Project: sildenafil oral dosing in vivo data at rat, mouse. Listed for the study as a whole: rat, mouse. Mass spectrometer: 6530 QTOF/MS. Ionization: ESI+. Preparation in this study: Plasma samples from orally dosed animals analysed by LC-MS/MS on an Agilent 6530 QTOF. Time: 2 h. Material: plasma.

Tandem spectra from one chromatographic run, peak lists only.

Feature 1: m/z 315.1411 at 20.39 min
123.0811 427
167.0696 505
181.0897 426
182.0942 458
183.0967 414
199.0826 628
199.1135 542
211.0842 475
212.0984 999
227.1217 567

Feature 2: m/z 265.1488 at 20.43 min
105.0723 879
107.0822 590
109.0606 999
111.0458 522
120.0883 634
123.0815 518
139.0731 559
144.0869 556
156.0855 543
176.0471 773

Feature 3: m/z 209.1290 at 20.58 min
105.0696 610
107.0772 712
108.9603 821
115.0526 542
119.0851 488
121.0923 445
134.0954 465
135.0720 511
139.0308 585
157.0632 999

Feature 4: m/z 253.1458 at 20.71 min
107.0773 218
108.9831 153
109.0672 145
111.0365 105
116.9918 106
119.0896 150
123.0808 340
144.9606 979
146.0642 148
172.9561 999

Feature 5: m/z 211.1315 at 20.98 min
101.0398 515
104.9566 953
104.9989 497
107.0846 626
109.0788 983
116.0529 559
117.0401 579
131.9259 528
134.8906 999
154.0720 498

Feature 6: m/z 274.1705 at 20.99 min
107.0880 197
121.0632 205
123.0800 409
129.0618 245
134.0934 209
134.8942 268
144.9607 234
161.0950 202
172.9546 999
174.9524 625

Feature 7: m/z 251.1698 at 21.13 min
102.0310 269
103.0513 305
105.0708 726
107.0843 341
109.0646 999
121.9771 245
129.0671 551
147.0644 323
152.9018 567
196.0509 351

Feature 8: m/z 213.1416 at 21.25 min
107.0693 529
109.0605 727
119.0810 576
120.9572 544
122.9410 844
130.0666 366
131.9245 999
182.9235 527
184.0701 470
185.0781 502

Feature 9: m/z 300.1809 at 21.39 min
105.0677 509
107.0849 819
111.0365 364
121.1001 688
123.0790 999
123.1071 594
125.0656 348
133.1076 532
137.0901 359
138.9638 404

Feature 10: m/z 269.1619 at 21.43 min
105.0685 999
109.0628 370
109.0964 443
111.0823 414
116.9971 352
120.9552 359
121.0961 508
123.0804 658
125.1125 359
159.0908 486

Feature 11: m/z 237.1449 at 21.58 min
105.0707 999
107.0788 406
109.1080 313
115.0537 740
116.9930 606
117.0685 492
118.9177 408
130.0721 382
162.0903 309
175.1156 295

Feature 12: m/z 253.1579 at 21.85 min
105.0676 120
108.9825 164
119.0805 68
121.1007 71
123.0818 120
131.0855 73
134.8805 80
137.0905 82
144.9605 669
172.9563 999
